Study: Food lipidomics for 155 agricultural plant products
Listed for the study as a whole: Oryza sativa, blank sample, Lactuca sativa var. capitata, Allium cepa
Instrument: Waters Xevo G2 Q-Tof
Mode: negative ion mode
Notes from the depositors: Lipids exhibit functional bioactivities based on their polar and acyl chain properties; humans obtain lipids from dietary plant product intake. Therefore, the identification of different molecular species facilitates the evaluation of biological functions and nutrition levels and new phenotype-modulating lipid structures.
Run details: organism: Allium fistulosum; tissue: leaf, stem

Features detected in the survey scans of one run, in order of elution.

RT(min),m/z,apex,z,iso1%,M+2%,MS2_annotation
5.79,158.9770,1.0e3,1,14,-,
5.80,814.6275,9.1e2,-,-,-,
5.80,1007.7301,2.2e3,-,-,-,
5.80,1096.7343,8.6e2,-,-,-,
5.82,1008.7386,1.4e3,1,39,16,
5.83,556.5091,3.9e3,1,35,9,
5.83,1079.7399,6.3e3,1,75,28,
5.83,1069.7043,1.7e3,1,69,55,
5.83,699.6346,9.2e2,-,-,-,
5.85,729.6418,2.5e3,-,-,-,
5.85,745.6286,2.3e3,1,35,15,
5.85,842.6175,2.3e3,1,57,28,
5.85,831.6325,1.8e3,-,-,-,
5.85,609.4840,1.2e3,-,-,-,
5.86,570.4893,6.8e3,1,32,-,
5.86,857.6509,3.5e3,1,69,22,
5.86,682.6319,2.4e3,1,53,9,
5.87,718.6124,3.0e3,1,41,49,
5.87,698.6338,1.8e3,-,-,-,
5.87,952.7215,8.7e2,-,-,-,
5.88,728.6383,4.9e3,-,-,-,
5.88,609.4927,1.3e3,-,-,-,
5.88,628.5358,1.1e3,-,-,-,
5.88,766.6553,8.8e2,-,-,-,
5.88,780.5954,1.2e3,-,-,-,
5.89,825.6062,2.1e3,1,38,-,
5.89,628.5265,1.2e3,-,-,-,
5.89,762.5962,1.1e3,-,-,-,
5.91,710.6290,1.4e4,1,46,14,C43H84NO6-
5.91,602.5130,6.7e3,1,40,12,
5.91,664.6214,2.5e3,1,33,-,
5.93,700.6000,3.6e3,1,45,51,
5.93,730.6125,8.3e2,-,-,-,
5.94,883.6667,1.3e4,1,65,18,
5.94,727.6183,4.0e3,-,-,-,
5.94,824.6078,2.9e3,-,-,-,
5.96,873.6391,3.9e3,1,44,35,
5.96,978.7506,3.7e3,1,72,18,
5.96,158.9745,1.4e3,-,-,-,
5.96,180.8404,1.4e3,-,-,-,
5.96,624.5707,1.3e3,-,-,-,
5.98,598.5549,3.2e4,1,44,12,
5.98,644.5622,1.8e4,1,36,11,
5.98,634.5307,3.4e3,1,55,44,
5.98,178.8418,2.5e3,-,-,-,
5.98,661.5468,1.7e3,-,-,-,
5.98,176.8412,1.6e3,-,-,-,
6.02,826.6309,1.2e4,1,56,16,PE 42:2; C47H90NO8P [M-H]-
6.02,1005.7780,1.8e3,-,-,-,
6.02,845.6485,1.5e3,1,61,-,
6.02,983.7313,1.1e3,1,66,-,
6.02,924.6010,9.7e2,-,-,-,
6.04,585.4883,3.5e3,-,-,-,
6.04,1004.7640,1.7e3,1,74,-,
6.06,559.4733,1.5e4,1,40,-,
6.08,869.5586,9.2e3,-,-,-,
6.08,871.5597,2.2e3,-,-,-,
6.10,702.6181,4.4e3,1,45,35,
6.10,729.6368,3.1e3,1,36,-,
6.10,1082.7567,1.0e3,1,45,-,
6.12,712.6471,1.2e4,1,53,14,
6.12,764.6133,2.1e3,1,52,22,
6.12,666.6386,1.5e3,-,-,-,
6.16,724.6390,1.8e3,1,61,-,
6.17,850.6403,2.1e3,-,-,-,
6.17,868.6367,1.1e3,-,-,-,
6.17,859.6655,1.9e4,1,61,19,
6.17,611.5054,3.5e3,1,37,11,
6.17,754.6529,2.5e3,1,41,15,
6.17,708.6558,1.2e3,1,46,-,
6.17,771.6476,9.3e2,-,-,-,
6.18,744.6247,1.5e3,1,46,56,
6.18,852.6342,8.7e2,1,44,-,
6.19,849.6358,3.3e3,-,-,-,
6.19,744.6337,1.2e3,1,58,70,
6.21,851.6407,1.7e3,-,-,-,
6.21,797.6512,1.2e3,1,56,-,
6.23,795.6306,3.2e3,1,51,-,
6.23,748.6166,1.2e3,-,-,-,
6.23,785.5929,1.2e3,-,-,-,
6.24,749.6237,1.8e3,1,39,-,
6.25,869.5636,1.6e3,-,-,-,
6.25,875.6382,8.5e2,-,-,-,
6.26,980.7648,1.4e3,1,61,30,
6.27,885.6814,2.2e3,1,57,-,
6.27,840.6465,1.5e3,1,61,-,
6.27,870.5642,1.3e3,-,-,-,
6.28,477.4658,8.4e2,1,43,-,
6.29,574.4923,8.8e2,-,-,-,
6.29,869.5527,1.3e3,-,-,-,
6.30,451.4517,4.9e3,1,34,5,
6.30,1058.7599,1.6e3,-,-,-,
6.31,573.4898,3.0e3,1,47,-,
6.33,1057.7555,1.8e3,-,-,-,
6.33,197.8084,1.1e3,-,-,-,
6.33,195.8107,1.1e3,-,-,-,
6.34,870.6454,9.1e2,-,-,-,
6.34,584.5405,4.5e3,-,-,-,
6.35,726.6602,2.2e3,1,54,-,
6.35,109.0403,1.3e3,-,-,-,
